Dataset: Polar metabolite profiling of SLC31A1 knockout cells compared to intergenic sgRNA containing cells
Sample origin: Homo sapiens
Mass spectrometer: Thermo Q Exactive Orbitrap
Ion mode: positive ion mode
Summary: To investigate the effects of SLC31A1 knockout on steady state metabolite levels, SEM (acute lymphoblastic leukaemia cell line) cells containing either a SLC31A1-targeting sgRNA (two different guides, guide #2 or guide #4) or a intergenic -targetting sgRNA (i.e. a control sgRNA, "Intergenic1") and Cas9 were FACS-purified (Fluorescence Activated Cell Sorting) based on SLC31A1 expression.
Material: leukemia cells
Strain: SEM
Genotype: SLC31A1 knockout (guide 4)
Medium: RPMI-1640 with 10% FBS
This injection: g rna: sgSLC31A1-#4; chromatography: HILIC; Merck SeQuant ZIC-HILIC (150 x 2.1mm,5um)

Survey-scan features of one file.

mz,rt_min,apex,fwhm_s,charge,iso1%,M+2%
233.066,8.65,1.0e6,11,-,-,-
224.076,8.65,9.8e5,9,-,-,-
394.134,8.65,9.0e5,25,-,-,-
194.045,8.65,8.6e5,10,-,-,-
258.060,8.65,8.3e5,30,-,-,-
338.050,8.65,7.5e5,8,-,-,-
219.106,8.65,7.0e5,11,-,-,-
403.084,8.65,6.4e5,16,-,-,-
259.044,8.65,4.9e5,11,-,-,-
173.044,8.65,4.5e5,24,-,-,-
336.053,8.65,4.1e5,6,-,-,-
186.087,8.65,3.8e5,10,-,-,-
342.102,8.65,3.6e5,18,-,-,-
313.175,8.65,3.5e5,15,-,-,-
347.108,8.65,3.0e5,37,-,-,-
266.066,8.65,2.9e5,9,-,-,-
302.087,8.67,2.3e6,25,1,15,-
216.050,8.67,2.2e6,29,-,-,-
185.045,8.67,1.9e6,10,-,-,-
715.062,8.67,1.5e6,7,-,-,-
289.103,8.67,1.4e6,31,-,-,-
711.068,8.67,1.4e6,8,-,-,-
234.077,8.67,1.3e6,22,-,-,-
235.092,8.67,1.2e6,26,-,-,-
125.071,8.67,1.1e6,34,-,-,-
208.045,8.67,1.1e6,11,-,-,-
269.065,8.67,1.0e6,13,-,-,-
709.071,8.67,9.8e5,7,-,-,-
254.087,8.67,9.0e5,10,-,-,-
717.059,8.67,8.9e5,7,-,-,-
151.039,8.67,8.0e5,10,-,-,-
499.056,8.67,7.9e5,7,-,-,-
285.060,8.67,7.7e5,14,-,-,-
448.050,8.67,7.3e5,5,-,-,-
404.118,8.67,7.0e5,28,-,-,-
155.034,8.67,6.3e5,11,-,-,-
333.129,8.67,6.2e5,37,-,-,-
340.047,8.67,6.1e5,6,-,-,-
319.113,8.67,6.1e5,83,-,-,-
501.053,8.67,6.0e5,7,-,-,-
201.039,8.67,5.8e5,9,-,-,-
183.029,8.67,5.4e5,9,-,-,-
361.123,8.67,5.3e5,33,-,-,-
326.107,8.67,5.1e5,54,-,-,-
354.082,8.67,4.7e5,22,-,-,-
207.040,8.67,4.6e5,15,-,-,-
434.129,8.67,4.3e5,37,-,-,-
193.133,8.67,4.3e5,39,-,-,-
291.069,8.67,4.1e5,14,-,-,-
308.134,8.67,4.1e5,33,-,-,-
263.076,8.67,4.1e5,8,-,-,-
317.048,8.67,4.1e5,18,-,-,-
134.081,8.67,4.1e5,47,-,-,-
343.064,8.67,4.0e5,8,-,-,-
245.065,8.67,3.8e5,9,-,-,-
224.055,8.67,3.8e5,95,-,-,-
416.118,8.67,3.7e5,26,-,-,-
466.155,8.67,3.6e5,14,-,-,-
261.072,8.67,3.3e5,14,-,-,-
285.108,8.69,2.1e6,14,1,17,-
713.065,8.69,2.0e6,8,-,-,-
230.077,8.69,1.5e6,7,-,-,-
324.092,8.69,1.5e6,13,-,-,-
149.023,8.69,1.5e6,33,-,-,-
276.195,8.69,1.3e6,29,-,-,-
157.050,8.69,1.2e6,9,-,-,-
340.123,8.69,1.2e6,14,-,-,-
139.039,8.69,1.2e6,10,-,-,-
345.080,8.69,1.1e6,13,-,-,-
265.103,8.69,1.0e6,22,-,-,-
188.055,8.69,1.0e6,11,-,-,-
410.129,8.69,9.7e5,15,-,-,-
113.023,8.69,9.6e5,8,-,-,-
446.053,8.69,8.8e5,7,-,-,-
166.071,8.69,8.4e5,23,-,-,-
288.071,8.69,8.2e5,28,-,-,-
283.092,8.69,7.9e5,29,-,-,-
176.055,8.69,7.5e5,10,-,-,-
336.128,8.69,7.4e5,68,-,-,-
444.056,8.69,6.6e5,8,-,-,-
422.129,8.69,6.6e5,26,-,-,-
212.103,8.69,6.4e5,16,-,-,-
330.081,8.69,6.3e5,30,-,-,-
341.097,8.69,6.2e5,16,-,-,-
327.070,8.69,6.1e5,18,-,-,-
215.055,8.69,5.9e5,15,-,-,-
368.118,8.69,5.6e5,25,-,-,-
97.028,8.69,5.5e5,13,-,-,-
275.076,8.69,5.5e5,19,-,-,-
497.059,8.69,5.3e5,7,-,-,-
342.081,8.69,5.1e5,34,-,-,-
273.059,8.69,5.1e5,11,-,-,-
366.139,8.69,5.0e5,70,-,-,-
234.061,8.69,4.5e5,7,-,-,-
406.134,8.69,4.4e5,32,-,-,-
168.029,8.69,4.3e5,24,-,-,-
433.095,8.69,3.9e5,13,-,-,-
355.113,8.69,3.8e5,67,-,-,-
221.056,8.69,3.8e5,23,-,-,-
337.124,8.69,3.6e5,14,-,-,-
111.044,8.69,3.5e5,8,-,-,-
420.113,8.69,3.5e5,30,-,-,-
118.050,8.69,3.4e5,48,-,-,-
383.217,8.69,3.2e5,14,-,-,-
205.118,8.69,2.9e5,11,-,-,-
352.123,8.71,2.1e6,31,1,16,-
218.066,8.71,1.8e6,11,-,-,-
167.034,8.71,1.5e6,9,-,-,-
275.087,8.71,1.3e6,30,-,-,-
363.092,8.71,1.2e6,15,-,-,-
314.087,8.71,1.1e6,37,-,-,-
253.082,8.71,1.0e6,11,-,-,-
276.071,8.71,1.0e6,13,-,-,-
338.108,8.71,1.0e6,28,-,-,-
306.081,8.71,1.0e6,14,-,-,-
331.113,8.71,8.5e5,28,-,-,-
376.123,8.71,8.4e5,31,-,-,-
313.103,8.71,7.3e5,64,-,-,-
136.060,8.71,7.1e5,7,-,-,-
315.118,8.71,6.5e5,52,-,-,-
264.071,8.71,6.4e5,11,-,-,-
213.094,8.71,5.5e5,16,-,-,-
285.072,8.71,5.5e5,14,-,-,-
281.076,8.71,5.3e5,31,-,-,-
197.044,8.71,5.0e5,11,-,-,-
398.129,8.71,4.9e5,22,-,-,-
169.049,8.71,4.9e5,8,-,-,-
298.112,8.71,4.6e5,15,-,-,-
303.069,8.71,4.1e5,13,-,-,-
330.129,8.71,4.0e5,11,-,-,-
349.123,8.71,3.9e5,31,-,-,-
243.061,8.71,3.8e5,20,-,-,-
302.097,8.71,3.8e5,10,-,-,-
384.092,8.71,3.7e5,7,-,-,-
251.066,8.71,3.7e5,22,-,-,-
136.039,8.71,3.5e5,10,-,-,-
372.128,8.71,3.4e5,8,-,-,-
300.107,8.71,3.4e5,31,-,-,-
125.023,8.71,3.2e5,17,-,-,-
331.064,8.71,3.2e5,10,-,-,-
143.034,8.71,2.9e5,17,-,-,-
200.092,8.71,2.6e5,17,-,-,-
228.050,8.73,2.4e6,16,-,-,-
287.087,8.73,2.2e6,11,-,-,-
324.128,8.73,2.1e6,16,1,14,-
257.077,8.73,1.9e6,17,-,-,-
332.097,8.73,1.6e6,36,-,-,-
310.113,8.73,1.4e6,54,-,-,-
263.123,8.73,1.2e6,13,-,-,-
295.056,8.73,1.0e6,9,-,-,-
159.040,8.73,9.0e5,9,-,-,-
396.113,8.73,8.1e5,8,-,-,-
212.106,8.73,7.8e5,18,-,-,-
204.050,8.73,7.1e5,9,-,-,-
194.066,8.73,6.7e5,24,-,-,-
296.076,8.73,5.0e5,33,-,-,-
403.134,8.73,4.5e5,38,-,-,-
340.102,8.73,4.4e5,29,-,-,-
267.090,8.73,4.2e5,15,-,-,-
247.045,8.73,3.9e5,22,-,-,-
363.139,8.73,3.8e5,29,-,-,-
222.116,8.73,3.7e5,11,-,-,-
212.013,8.73,3.3e5,20,-,-,-
354.139,8.73,3.2e5,8,-,-,-
74.096,8.75,1.7e6,15,-,-,-
260.087,8.75,1.7e6,10,-,-,-
364.123,8.75,1.7e6,36,-,-,-
239.066,8.75,6.5e5,32,-,-,-
371.108,8.75,6.5e5,14,-,-,-
327.118,8.75,5.9e5,36,-,-,-
375.198,8.75,5.8e5,8,-,-,-
332.146,8.75,5.2e5,8,-,-,-
189.051,8.75,4.7e5,8,-,-,-
122.024,8.75,4.4e5,13,-,-,-
330.118,8.75,3.5e5,13,-,-,-
414.101,8.75,3.4e5,14,-,-,-
316.113,8.75,3.2e5,7,-,-,-
335.116,8.75,2.9e5,25,-,-,-
135.055,8.77,1.6e6,11,-,-,-
124.039,8.77,1.4e6,23,-,-,-
127.050,8.77,1.3e6,11,-,-,-
446.129,8.77,9.0e5,11,-,-,-
328.113,8.77,4.3e5,11,-,-,-
161.092,8.77,3.8e5,9,-,-,-
165.066,8.78,1.4e6,15,-,-,-
147.055,8.78,3.6e5,9,-,-,-
152.034,8.80,2.2e6,14,-,-,-
193.061,8.80,1.5e6,13,-,-,-
241.154,8.80,3.0e5,61,-,-,-
277.199,8.80,2.8e5,8,-,-,-
357.128,8.80,2.7e5,36,-,-,-
74.060,8.84,2.3e6,13,-,-,-
191.055,8.84,3.0e5,10,-,-,-
110.071,8.86,2.0e6,13,-,-,-
107.065,8.86,1.9e6,13,-,-,-
78.067,8.86,1.9e6,11,-,-,-
231.047,8.86,7.7e5,28,-,-,-
395.015,8.86,5.9e5,21,-,-,-
274.111,8.86,4.9e5,20,-,-,-
229.118,8.86,4.2e5,8,-,-,-
270.109,8.86,3.6e5,6,-,-,-
402.132,8.86,3.3e5,6,-,-,-
149.071,8.86,3.0e5,56,-,-,-
271.044,8.86,2.6e5,11,-,-,-
168.138,8.86,2.4e5,5,-,-,-
232.101,8.86,2.2e5,11,-,-,-
280.092,8.88,2.0e6,9,-,-,-
164.085,8.88,1.7e6,13,-,-,-
164.091,8.88,8.9e5,18,-,-,-
258.216,8.88,7.6e5,10,-,-,-
135.096,8.88,5.4e5,11,-,-,-
362.083,8.88,4.8e5,5,-,-,-
245.063,8.88,3.8e5,9,-,-,-
117.076,8.88,3.6e5,11,-,-,-
124.073,8.88,3.5e5,9,-,-,-
284.106,8.88,3.2e5,6,-,-,-
219.117,8.88,3.0e5,10,-,-,-
414.123,8.88,3.0e5,8,-,-,-
117.082,8.88,2.3e5,5,-,-,-
124.999,8.90,2.3e6,9,-,-,-
294.109,8.90,4.3e5,13,-,-,-
169.049,8.90,3.6e5,7,-,-,-
123.044,8.90,2.8e5,11,-,-,-
167.092,8.90,2.6e5,5,-,-,-
104.107,8.92,1.8e6,11,-,-,-
132.060,8.92,1.1e6,13,-,-,-
133.074,8.92,1.0e6,7,-,-,-
132.072,8.92,7.7e5,11,-,-,-
355.023,8.92,6.5e5,17,-,-,-
71.073,8.92,3.9e5,8,-,-,-
132.116,8.92,3.4e5,7,-,-,-
445.977,8.92,2.9e5,49,-,-,-
259.108,8.94,1.3e6,13,-,-,-
355.068,8.94,1.2e6,31,-,-,-
132.070,8.94,1.1e6,10,-,-,-
132.105,8.94,6.3e5,11,-,-,-
98.984,8.94,6.1e5,9,-,-,-
132.059,8.94,6.0e5,9,-,-,-
132.087,8.94,3.2e5,9,-,-,-
191.164,8.94,2.5e5,10,-,-,-
178.123,8.94,2.4e5,10,-,-,-
207.098,8.94,2.3e5,15,-,-,-
666.131,8.96,1.5e6,13,1,26,-
258.224,8.96,5.5e5,9,-,-,-
114.066,8.96,3.3e5,9,-,-,-
432.143,8.96,3.1e5,7,-,-,-
133.063,8.98,7.1e5,11,-,-,-
197.056,8.98,6.8e5,13,-,-,-
180.029,8.98,3.0e5,15,-,-,-
176.055,8.98,2.8e5,14,-,-,-
405.209,8.98,2.8e5,10,-,-,-
113.071,8.98,2.5e5,9,-,-,-
304.113,8.99,5.4e5,10,-,-,-
299.123,8.99,5.1e5,22,-,-,-
329.005,8.99,4.2e5,53,-,-,-
355.113,8.99,3.2e5,22,-,-,-
358.114,9.01,2.1e6,10,-,-,-
261.058,9.01,1.3e6,15,-,-,-
379.029,9.01,6.0e5,9,-,-,-
131.082,9.01,4.4e5,14,-,-,-
323.108,9.01,4.4e5,9,-,-,-
246.061,9.01,4.0e5,15,-,-,-
428.081,9.01,3.0e5,9,-,-,-
252.097,9.01,2.8e5,17,-,-,-
81.045,9.01,2.5e5,18,-,-,-
321.100,9.01,2.4e5,11,-,-,-
426.124,9.01,2.4e5,28,-,-,-
182.045,9.03,2.1e6,13,-,-,-
363.070,9.03,1.4e6,9,-,-,-
204.044,9.03,1.3e6,38,-,-,-
380.118,9.03,9.7e5,16,-,-,-
275.087,9.03,9.5e5,14,-,-,-
305.067,9.03,5.1e5,10,-,-,-
434.128,9.03,3.0e5,46,-,-,-
275.095,9.03,2.7e5,16,-,-,-
379.043,9.03,2.4e5,8,-,-,-
210.086,9.03,2.3e5,13,-,-,-
350.108,9.05,2.2e6,15,1,17,-
189.037,9.05,2.1e6,9,-,-,-
430.135,9.05,5.6e5,9,-,-,-
384.113,9.05,5.1e5,10,-,-,-
359.108,9.05,4.9e5,13,-,-,-
357.118,9.05,4.9e5,10,-,-,-
374.074,9.05,4.5e5,7,-,-,-
362.074,9.05,3.6e5,8,-,-,-
279.118,9.05,3.4e5,18,-,-,-
287.095,9.05,3.3e5,14,-,-,-
328.123,9.05,3.1e5,15,-,-,-
180.065,9.05,2.7e5,22,-,-,-
258.054,9.05,2.6e5,8,-,-,-
281.077,9.05,2.6e5,25,-,-,-
416.118,9.05,2.5e5,22,-,-,-
544.174,9.05,2.5e5,16,-,-,-
378.139,9.05,2.5e5,21,-,-,-
278.106,9.05,2.4e5,10,-,-,-
326.107,9.05,2.3e5,8,-,-,-
306.118,9.07,2.3e6,10,1,10,-
149.044,9.07,6.5e5,10,-,-,-
365.117,9.07,6.4e5,9,-,-,-
184.108,9.07,6.2e5,18,-,-,-
367.134,9.07,4.5e5,17,-,-,-
318.081,9.07,4.0e5,16,-,-,-
291.069,9.07,2.7e5,15,-,-,-
335.108,9.07,2.5e5,10,-,-,-
335.116,9.07,2.2e5,10,-,-,-
410.129,9.09,1.2e6,15,-,-,-
257.077,9.09,1.0e6,13,-,-,-
205.082,9.09,8.4e5,17,-,-,-
378.102,9.09,8.1e5,16,-,-,-
225.087,9.09,7.7e5,14,-,-,-
329.097,9.09,6.7e5,11,-,-,-
382.134,9.09,6.7e5,16,-,-,-
440.139,9.09,6.6e5,16,-,-,-
226.092,9.09,6.2e5,11,-,-,-
345.092,9.09,5.9e5,13,-,-,-
356.097,9.09,5.8e5,90,-,-,-
177.087,9.09,4.8e5,11,-,-,-
223.092,9.09,4.2e5,10,-,-,-
212.105,9.09,3.8e5,9,-,-,-
108.065,9.09,3.5e5,18,-,-,-
312.071,9.09,3.0e5,16,-,-,-
424.144,9.09,3.0e5,20,-,-,-
388.122,9.09,2.9e5,17,-,-,-
266.066,9.09,2.8e5,41,-,-,-
505.166,9.09,2.7e5,9,-,-,-
389.118,9.09,2.7e5,23,-,-,-
284.097,9.09,2.5e5,11,-,-,-
302.097,9.09,2.4e5,9,-,-,-
263.095,9.09,2.2e5,7,-,-,-
229.082,9.11,1.6e6,13,-,-,-
318.118,9.11,1.6e6,15,-,-,-
253.111,9.11,5.4e5,16,-,-,-
373.074,9.11,5.2e5,41,-,-,-
224.076,9.11,3.9e5,11,-,-,-
295.121,9.11,3.7e5,17,-,-,-
273.071,9.11,3.6e5,10,-,-,-
136.060,9.11,3.4e5,5,-,-,-
128.071,9.11,3.3e5,25,-,-,-
317.086,9.11,3.0e5,15,-,-,-
288.055,9.11,2.8e5,13,-,-,-
420.113,9.11,2.7e5,15,-,-,-
330.129,9.11,2.6e5,8,-,-,-
401.118,9.11,2.2e5,17,-,-,-
148.060,9.13,1.8e6,9,-,-,-
317.097,9.13,7.2e5,13,-,-,-
282.060,9.13,3.7e5,26,-,-,-
361.123,9.13,3.3e5,22,-,-,-
118.050,9.13,2.7e5,7,-,-,-
88.039,9.13,2.7e5,8,-,-,-
221.065,9.13,2.7e5,17,-,-,-
205.090,9.13,2.5e5,18,-,-,-
240.086,9.13,2.5e5,18,-,-,-
237.108,9.13,2.5e5,8,-,-,-
135.055,9.13,2.4e5,10,-,-,-
663.452,9.13,2.2e5,13,-,-,-
166.071,9.15,9.3e5,15,-,-,-
72.081,9.15,8.1e5,10,-,-,-
300.118,9.15,6.9e5,11,-,-,-
205.118,9.15,3.3e5,21,-,-,-
215.103,9.15,2.6e5,15,-,-,-
270.054,9.15,2.2e5,20,-,-,-
248.035,9.17,2.0e6,9,-,-,-
257.065,9.17,1.4e6,12,-,-,-
323.095,9.17,9.7e5,14,-,-,-
234.077,9.17,7.3e5,20,-,-,-
270.108,9.17,6.9e5,13,-,-,-
354.139,9.17,3.9e5,18,-,-,-
329.145,9.17,3.1e5,10,-,-,-
305.086,9.17,2.7e5,10,-,-,-
339.108,9.19,4.3e5,6,-,-,-
298.055,9.19,3.7e5,11,-,-,-
263.124,9.19,3.0e5,14,-,-,-
147.055,9.19,2.9e5,8,-,-,-
360.139,9.21,8.6e5,10,-,-,-
253.082,9.21,6.9e5,14,-,-,-
215.055,9.21,2.8e5,21,-,-,-
239.102,9.21,2.5e5,10,-,-,-
161.092,9.21,2.5e5,10,-,-,-
147.088,9.21,2.4e5,13,-,-,-
192.050,9.21,2.2e5,10,-,-,-
128.082,9.22,3.5e5,8,-,-,-
145.061,9.22,2.8e5,8,-,-,-
426.047,9.22,2.5e5,10,-,-,-
374.129,9.22,2.2e5,7,-,-,-
277.199,9.22,2.2e5,14,-,-,-
229.118,9.24,3.3e5,13,-,-,-
73.789,9.24,2.7e5,10,-,-,-
191.164,9.24,2.6e5,38,-,-,-
332.561,9.28,2.1e6,12,2,25,-
110.027,9.28,1.1e6,12,-,-,-
147.068,9.28,4.5e5,12,-,-,-
213.051,9.30,6.7e5,15,-,-,-
169.058,9.30,6.4e5,9,-,-,-
73.790,9.30,3.4e5,8,-,-,-
428.036,9.30,2.9e5,12,-,-,-
123.055,9.32,2.2e6,15,-,-,-
148.073,9.32,1.9e6,13,-,-,-
131.047,9.32,1.0e6,12,-,-,-
444.113,9.32,7.8e5,17,1,31,-
235.634,9.32,6.5e5,10,-,-,-
